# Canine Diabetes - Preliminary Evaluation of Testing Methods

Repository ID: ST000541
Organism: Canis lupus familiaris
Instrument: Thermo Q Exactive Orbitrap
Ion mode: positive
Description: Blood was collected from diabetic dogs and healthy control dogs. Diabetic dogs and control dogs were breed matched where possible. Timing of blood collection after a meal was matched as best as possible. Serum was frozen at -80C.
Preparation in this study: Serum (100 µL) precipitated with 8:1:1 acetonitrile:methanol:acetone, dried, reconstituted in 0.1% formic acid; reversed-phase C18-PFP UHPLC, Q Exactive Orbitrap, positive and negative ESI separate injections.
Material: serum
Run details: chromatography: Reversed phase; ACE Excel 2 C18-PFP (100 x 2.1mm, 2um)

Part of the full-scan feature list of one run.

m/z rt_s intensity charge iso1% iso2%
572.3698 821 2.2e5 1 36 -
89.0081 821 5.5e5 - - -
91.0084 821 2.6e5 - - -
110.9910 822 1.9e5 - - -
89.5066 823 1.1e6 - - -
301.1672 824 1.7e5 - - -
280.6540 824 9.9e5 2 28 -
288.6403 824 7.9e5 2 30 -
311.1512 824 3.9e5 2 37 -
291.1394 824 2.2e5 - - -
104.1068 824 4.2e5 1 4 -
310.1535 825 9.1e5 2 33 -
290.6379 825 6.9e5 - - -
288.1420 825 3.1e5 - - -
91.0083 826 2.7e5 - - -
89.5066 826 1.3e6 - - -
89.0081 826 5.9e5 - - -
70.9910 826 1.7e5 - - -
97.5144 826 2.3e5 - - -
279.1009 827 4.3e5 1 21 -
251.0694 827 2.1e5 1 20 -
81.5204 827 1.4e6 - - -
482.3595 827 3.8e5 1 28 -
89.0081 828 5.9e5 - - -
91.0083 828 2.8e5 - - -
156.9903 829 3.6e5 - - -
89.5066 829 1.3e6 - - -
572.3695 829 3.5e5 1 38 8
204.1378 830 5.3e5 1 14 -
91.0082 830 2.9e5 - - -
92.5031 830 2.4e5 - - -
81.5204 830 1.4e6 - - -
94.0450 830 4.0e5 - - -
89.5066 832 1.2e6 - - -
445.2549 833 2.7e5 1 30 -
389.1105 833 2.8e5 1 37 20
411.0925 833 3.1e5 1 30 20
111.0532 833 1.8e5 - - -
510.3541 834 7.2e5 1 31 5
209.1530 834 5.2e5 1 15 -
94.0450 834 3.5e5 - - -
89.5065 835 1.3e6 - - -
92.5031 835 2.5e5 - - -
81.5204 837 1.2e6 - - -
508.3750 837 3.8e5 1 29 -
89.0081 838 6.2e5 - - -
89.5066 838 1.2e6 - - -
81.5204 838 1.2e6 - - -
91.0081 838 2.9e5 - - -
92.5031 838 2.4e5 - - -
110.9889 839 2.7e5 - - -
548.3697 839 1.9e5 - - -
89.5065 840 1.2e6 - - -
89.0080 840 5.7e5 - - -
91.0082 840 2.9e5 - - -
92.5031 840 2.6e5 - - -
81.5203 841 1.2e6 - - -
89.5065 841 1.2e6 - - -
94.0450 841 3.5e5 - - -
89.0080 841 6.0e5 - - -
91.0083 841 3.2e5 - - -
181.9878 842 3.8e5 - - -
89.0080 843 6.2e5 - - -
89.5065 843 1.1e6 - - -
94.0451 844 3.3e5 - - -
111.0532 844 2.0e5 - - -
89.5065 844 1.1e6 - - -
91.0083 845 3.1e5 - - -
324.6666 845 1.7e5 - - -
304.1533 845 2.0e5 2 46 -
89.5066 846 1.2e6 - - -
89.0081 847 6.2e5 - - -
249.1841 847 5.2e5 1 18 -
366.3203 847 4.1e5 1 25 -
371.2757 847 2.0e5 1 22 -
283.2622 847 1.7e5 1 22 -
81.5204 847 9.1e5 - - -
91.0081 847 2.9e5 - - -
92.5031 848 2.8e5 - - -
110.9902 848 2.6e5 - - -
89.5065 849 1.1e6 - - -
363.2187 849 3.3e5 1 26 -
91.0084 849 2.9e5 - - -
70.9910 849 1.7e5 - - -
277.1790 851 1.1e6 1 19 -
81.5204 851 8.7e5 - - -
322.2941 851 5.2e5 1 19 -
327.2495 851 3.7e5 1 19 -
203.1060 851 3.5e5 1 16 -
305.2675 851 3.0e5 1 20 -
161.0956 851 2.0e5 - - -
89.5066 851 1.1e6 - - -
322.2367 851 2.3e5 1 32 -
89.0081 851 5.9e5 - - -
70.9910 852 2.0e5 - - -
213.1842 852 1.7e5 1 17 -
89.0080 853 5.8e5 - - -
228.2679 853 2.3e5 - - -
92.5031 854 2.6e5 - - -
89.0080 854 6.4e5 - - -
283.2623 855 2.2e5 1 22 -
89.5066 855 1.1e6 - - -
91.0081 856 3.1e5 - - -
482.3231 856 4.5e5 1 29 -
261.2416 857 2.3e5 1 21 -
218.1533 857 1.0e6 1 15 -
233.1893 857 9.6e5 1 18 -
251.1998 857 4.2e5 1 19 -
283.2237 857 1.8e5 - - -
89.0081 857 6.2e5 - - -
92.5031 857 2.8e5 - - -
219.1737 857 5.7e5 1 16 -
91.0083 857 3.0e5 - - -
89.5065 858 1.1e6 - - -
89.0080 858 5.8e5 - - -
111.0378 858 4.6e5 - - -
109.0225 859 6.0e5 - - -
89.5065 859 1.0e6 - - -
110.9896 859 2.8e5 - - -
269.2467 859 2.6e5 1 18 -
81.5204 860 8.2e5 - - -
89.0081 860 6.0e5 - - -
283.2623 860 3.8e5 1 21 -
89.5066 860 9.9e5 - - -
91.0084 860 3.5e5 - - -
458.3467 861 1.8e5 1 34 -
92.5031 862 3.0e5 - - -
89.0081 862 5.7e5 - - -
81.5204 862 7.2e5 - - -
301.2153 862 1.7e5 1 28 -
89.5066 864 9.5e5 - - -
328.3199 864 2.1e5 1 21 -
92.5031 865 2.6e5 - - -
414.3204 865 2.9e5 1 22 -
546.3518 866 4.5e5 - - -
89.5066 866 9.0e5 - - -
311.1613 866 7.2e5 2 39 -
89.0081 866 5.4e5 - - -
283.2623 866 5.1e5 1 22 -
210.1273 866 3.5e5 1 18 -
312.1595 866 2.7e5 2 37 -
331.6744 866 3.0e5 2 42 -
111.0379 867 5.4e5 - - -
526.3763 867 4.3e5 1 18 -
310.1618 867 1.8e5 - - -
91.0083 867 2.6e5 - - -
398.3246 868 1.8e5 1 26 -
89.5066 868 9.1e5 - - -
310.6503 868 2.8e5 - - -
370.2941 869 2.8e5 - - -
89.0081 869 5.8e5 - - -
110.0714 870 2.8e5 - - -
81.5204 870 6.0e5 - - -
328.3198 871 1.8e5 1 24 -
277.1790 871 8.2e5 1 17 -
89.0081 871 5.8e5 - - -
262.1430 871 3.7e5 1 18 -
365.1346 872 3.4e5 - - -
89.5066 872 8.6e5 - - -
111.0540 873 1.7e5 - - -
89.0081 873 5.2e5 - - -
91.0084 873 3.4e5 - - -
92.5031 874 2.8e5 - - -
703.5724 874 2.1e5 - - -
283.2624 874 3.9e5 1 19 -
468.3891 874 2.0e5 1 30 -
832.5810 874 1.9e5 1 57 -
89.0080 875 5.2e5 - - -
89.5066 875 7.8e5 - - -
163.0749 875 5.3e5 1 12 -
343.1530 875 2.9e5 1 22 -
526.4293 876 2.2e5 1 37 -
92.5031 877 2.4e5 - - -
332.6723 877 9.8e5 1 18 -
310.1615 877 8.5e5 2 34 -
309.6626 877 5.1e5 - - -
312.1590 878 8.2e5 2 35 -
321.1645 878 3.8e5 1 22 -
281.6613 878 2.2e5 2 36 -
104.1068 878 9.7e5 - - -
552.3292 878 7.8e5 2 56 -
320.1665 878 9.0e5 2 34 -
110.0229 878 2.7e5 - - -
330.6749 878 1.8e5 - - -
111.0382 878 7.3e5 - - -
311.6628 878 6.7e5 - - -
81.5203 878 3.0e5 - - -
91.0082 878 2.3e5 - - -
302.1750 878 4.7e5 - - -
333.1740 878 3.3e5 - - -
424.3620 879 2.7e5 1 27 -
92.5031 879 1.9e5 - - -
89.5065 880 6.7e5 - - -
81.5203 880 3.8e5 - - -
395.3555 880 2.0e5 - - -
91.0083 881 2.5e5 - - -
482.4039 881 5.0e5 1 28 -
110.9895 881 2.4e5 - - -
81.5203 881 3.9e5 - - -
90.5258 882 5.3e5 - - -
89.0081 882 4.8e5 - - -
313.1424 882 3.7e5 1 26 -
275.2572 882 1.8e5 1 24 -
85.0760 883 3.3e5 - - -
205.0854 883 9.9e5 1 14 -
89.5066 883 7.9e5 - - -
229.5822 883 5.0e5 2 20 -
89.0081 883 4.9e5 - - -
81.5204 883 4.4e5 - - -
209.0689 883 3.7e5 2 23 -
109.0224 883 4.7e5 - - -
91.0083 883 2.9e5 - - -
230.5797 883 1.8e5 2 32 -
380.3359 884 4.6e5 1 23 -
228.2316 884 2.4e5 1 18 -
385.2915 884 2.3e5 1 25 -
363.3092 884 1.8e5 1 21 -
466.3283 884 3.5e5 1 27 -
550.3851 884 2.3e5 - - -
70.9910 884 1.8e5 - - -
89.5065 885 7.6e5 - - -
91.0083 885 3.0e5 - - -
443.3332 885 3.5e5 1 25 -
438.3779 885 8.1e5 1 27 6
92.5031 886 2.7e5 - - -
89.0081 886 5.0e5 - - -
85.0760 886 3.8e5 - - -
81.5203 886 4.7e5 - - -
111.0378 886 4.2e5 - - -
91.0083 887 2.9e5 - - -
89.5066 887 7.5e5 - - -
89.0081 887 5.2e5 - - -
81.5204 887 4.6e5 - - -
341.2652 888 3.5e5 1 20 -
336.3095 888 6.7e5 1 21 -
463.1293 888 4.8e5 1 43 28
445.1189 888 4.7e5 - - -
480.1560 888 4.4e5 1 40 31
319.2832 888 2.9e5 1 23 -
485.1113 889 2.4e5 1 42 30
89.0080 889 4.9e5 - - -
446.1195 889 2.2e5 - - -
89.5065 889 7.8e5 - - -
92.5031 889 2.7e5 - - -
394.3516 890 1.1e6 1 23 -
286.3095 890 3.3e5 1 24 -
399.3068 890 4.3e5 1 26 -
377.3248 890 3.5e5 1 22 -
424.3408 892 4.4e5 1 27 -
70.9910 892 1.9e5 - - -
638.4012 893 1.8e5 1 38 -
759.5712 894 8.3e5 - - -
110.0714 894 3.1e5 - - -
110.9900 894 2.8e5 - - -
92.5031 894 2.6e5 - - -
81.0447 894 1.7e5 - - -
355.2806 894 4.9e5 1 23 -
351.3285 894 2.0e5 - - -
333.2985 895 3.5e5 1 32 -
275.2573 895 2.2e5 - - -
350.3254 895 9.7e5 - - -
89.5066 895 6.9e5 - - -
91.0083 895 3.2e5 - - -
84.0574 896 2.3e5 - - -
256.2993 896 3.5e5 - - -
110.9910 896 1.9e5 - - -
304.2980 896 3.0e5 - - -
574.5752 896 2.3e5 1 37 -
510.3910 896 1.7e5 - - -
111.0385 896 7.6e5 - - -
71.0852 896 3.3e5 - - -
120.0253 896 9.7e5 - - -
89.0081 896 6.2e5 - - -
121.0231 897 4.5e5 - - -
89.5065 897 6.7e5 - - -
241.8840 897 2.0e5 - - -
299.2561 897 1.9e5 - - -
71.0852 897 3.7e5 - - -
242.6780 897 2.9e5 - - -
91.0083 897 3.8e5 - - -
110.0230 898 3.3e5 - - -
92.5030 898 2.2e5 - - -
108.5176 898 2.2e5 - - -
783.5708 899 2.6e5 - - -
70.9910 899 1.8e5 - - -
89.5072 899 4.9e5 - - -
74.0600 900 3.5e5 - - -
81.5204 900 3.5e5 - - -
91.0083 900 3.3e5 - - -
92.5031 900 2.9e5 - - -
89.5065 901 6.0e5 - - -
85.0759 901 1.1e6 - - -
172.1329 902 2.1e5 - - -
89.0081 902 4.5e5 - - -
199.1686 902 4.4e5 1 13 -
81.5204 902 3.6e5 - - -
111.1164 902 2.0e5 - - -
101.5086 902 1.7e5 - - -
91.0080 902 2.8e5 - - -
84.0574 902 1.8e5 - - -
89.5065 902 6.1e5 - - -
85.0760 903 4.9e5 - - -
89.5066 903 6.5e5 - - -
91.0083 903 3.0e5 - - -
110.9902 903 2.6e5 - - -
81.5204 903 3.2e5 - - -
89.5065 903 5.7e5 - - -
89.0080 904 4.3e5 - - -
81.5203 904 2.6e5 - - -
92.5031 904 2.9e5 - - -
796.5853 905 1.8e5 - - -
782.5669 905 5.0e5 - - -
81.5203 905 3.1e5 - - -
89.0080 905 4.5e5 - - -
91.0083 905 3.2e5 - - -
85.0759 906 3.3e5 - - -
89.5066 906 6.0e5 - - -
74.0600 906 3.5e5 - - -
89.0080 907 4.5e5 - - -
85.0759 907 3.7e5 - - -
371.1819 907 2.5e5 1 17 -
349.1996 907 2.4e5 1 22 -
81.5204 908 3.0e5 - - -
300.2888 908 3.5e5 1 20 -
91.0083 908 3.3e5 - - -
85.0760 908 4.2e5 - - -
70.9910 909 1.9e5 - - -
81.5203 909 2.7e5 - - -
85.0760 910 6.6e5 - - -
113.0705 910 2.8e5 - - -
109.0225 910 3.6e5 - - -
91.0083 910 3.0e5 - - -
89.5066 911 5.9e5 - - -
796.5835 911 1.7e5 - - -
85.0760 911 3.2e5 - - -
438.2839 911 2.2e5 1 27 -
125.0959 911 4.6e5 - - -
443.2393 911 2.8e5 1 26 -
92.5031 911 2.6e5 - - -
110.9901 911 2.6e5 - - -
91.0083 912 2.9e5 - - -
81.5204 912 2.8e5 - - -
796.5755 912 1.9e5 - - -
89.0081 914 5.0e5 - - -
113.0705 914 4.2e5 - - -
140.0816 914 1.7e5 - - -
110.0714 914 5.1e5 - - -
103.0864 914 3.7e5 - - -
91.0083 914 3.0e5 - - -
81.5204 914 2.8e5 - - -
128.1180 914 2.4e5 - - -
126.1026 914 1.9e5 - - -
407.2780 914 5.4e5 1 27 3
429.2602 914 2.9e5 1 24 -
89.5066 914 5.4e5 - - -
89.5066 915 5.5e5 - - -
103.0864 915 4.3e5 - - -
113.0705 915 4.0e5 - - -
92.5031 915 2.8e5 - - -
126.1024 915 1.9e5 - - -
111.0536 915 2.0e5 - - -
89.0081 915 4.6e5 - - -
796.5854 915 1.8e5 - - -
85.0759 917 2.9e5 - - -
356.3511 917 2.6e5 1 30 -
796.5743 917 2.2e5 - - -
89.5066 918 5.4e5 - - -
85.0760 918 2.9e5 - - -
81.5204 918 2.6e5 - - -
89.0081 919 4.3e5 - - -
90.5258 919 3.2e5 - - -
89.5066 919 5.2e5 - - -
303.2310 919 2.1e5 1 21 -
91.0083 920 3.4e5 - - -
92.5031 920 2.5e5 - - -
89.5066 920 6.0e5 - - -
126.1025 920 1.9e5 - - -
70.9910 920 1.8e5 - - -
111.0534 920 1.8e5 - - -
85.0760 921 1.0e6 1 6 -
113.0705 921 3.3e5 - - -
103.0864 921 2.7e5 - - -
128.1180 921 2.6e5 - - -
81.5204 921 2.3e5 - - -
89.0081 921 4.5e5 - - -
92.5031 921 2.7e5 - - -
140.0817 921 1.9e5 - - -
110.9886 921 2.8e5 - - -
356.3512 921 2.1e5 - - -
89.0081 922 4.3e5 - - -
85.0760 922 1.1e6 - - -
226.1583 922 2.2e5 - - -
81.5203 923 2.4e5 - - -
89.5066 923 5.1e5 - - -
81.5203 924 2.3e5 - - -
85.0760 924 1.0e6 - - -
89.5066 924 5.4e5 - - -
113.0705 924 1.7e5 - - -
350.3255 925 1.7e5 1 27 -
85.0760 925 7.4e5 - - -
